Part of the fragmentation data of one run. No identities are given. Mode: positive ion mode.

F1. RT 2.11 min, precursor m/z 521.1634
521.1641,97.0%|439.1901,23.4%|418.2174,4.8%|417.2094,100.0%|328.1407,4.3%
327.1392,42.5%|239.0870,19.0%|151.0344,4.7%|113.0600,5.0%

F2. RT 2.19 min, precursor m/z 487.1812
487.1833,12.9%|423.2212,14.1%|394.2147,7.5%|393.2098,100.0%|349.1839,3.2%

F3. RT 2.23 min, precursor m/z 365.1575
365.1552,100.0%|321.1219,8.7%|307.1623,2.2%|306.1602,7.8%|277.0957,11.1%
251.0802,8.7%|233.0699,15.5%|207.0544,11.8%|189.0434,5.9%|163.0279,7.5%

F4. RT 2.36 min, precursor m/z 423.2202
406.1790,3.9%|405.1737,100.0%|347.1679,11.7%|140.0798,3.2%|132.1025,3.2%
129.1022,4.1%|89.0601,4.7%|86.0966,6.3%|84.0810,4.3%|79.0543,3.3%

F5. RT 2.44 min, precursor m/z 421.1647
421.1686,100.0%|376.1210,5.2%|363.1632,16.5%|332.0922,5.4%|319.1361,11.5%
288.0652,4.6%|244.0407,6.3%|231.0841,1.8%|218.0243,3.8%|173.9976,2.2%

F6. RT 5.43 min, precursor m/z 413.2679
173.1326,100.0%|145.1013,48.6%|131.0856,72.8%|119.0855,31.4%|117.0700,49.1%
95.0856,29.8%|93.0700,34.8%|91.0543,26.6%|81.0701,32.1%|67.0546,33.1%

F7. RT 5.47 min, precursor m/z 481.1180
481.1199,17.3%|371.1520,7.2%|320.1597,7.6%|319.1566,100.0%|301.1456,83.3%
299.1288,6.0%|275.1303,30.1%|179.0002,10.6%|171.1380,22.4%|116.9634,6.2%

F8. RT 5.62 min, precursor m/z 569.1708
390.2018,10.6%|389.1989,100.0%|345.1728,21.2%|319.1566,6.5%|275.1311,5.8%
269.2113,10.9%|249.0419,7.9%|205.0160,9.0%|179.0003,6.6%|89.0598,4.8%

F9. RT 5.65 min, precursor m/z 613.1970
434.2288,8.2%|433.2253,100.0%|389.1992,18.2%|345.1728,12.0%|269.2113,19.4%
249.0420,9.6%|205.0162,8.6%|179.0004,6.1%|133.0860,5.0%|89.0598,10.3%

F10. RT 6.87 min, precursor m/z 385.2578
385.2557,100.0%|205.1953,73.7%|149.1326,82.1%|135.1169,81.1%|121.1013,76.7%
109.1013,70.7%|95.0856,99.5%|93.0700,77.3%|81.0701,95.4%|67.0546,64.4%

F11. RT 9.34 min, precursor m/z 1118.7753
283.2632,5.0%|255.2317,10.9%|228.2048,6.1%|227.2009,100.0%|199.1693,16.7%
171.1380,4.2%|95.0858,3.8%|89.0600,4.3%|57.0703,3.2%

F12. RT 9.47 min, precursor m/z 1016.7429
283.2630,15.1%|255.2319,12.0%|228.2042,8.8%|227.2009,100.0%|199.1694,15.2%
171.1381,18.4%

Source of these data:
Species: Homo sapiens
Instrument: Q Exactive
Preparation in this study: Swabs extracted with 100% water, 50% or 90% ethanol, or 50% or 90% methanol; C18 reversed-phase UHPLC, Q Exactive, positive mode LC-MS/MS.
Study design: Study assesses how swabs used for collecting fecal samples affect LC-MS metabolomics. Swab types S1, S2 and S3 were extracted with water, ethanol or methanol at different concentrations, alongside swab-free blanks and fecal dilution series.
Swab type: S1
Material: feces
Extract: 90% methanol
Method: C18 RP-UHPLC Q Exactive positive
Project: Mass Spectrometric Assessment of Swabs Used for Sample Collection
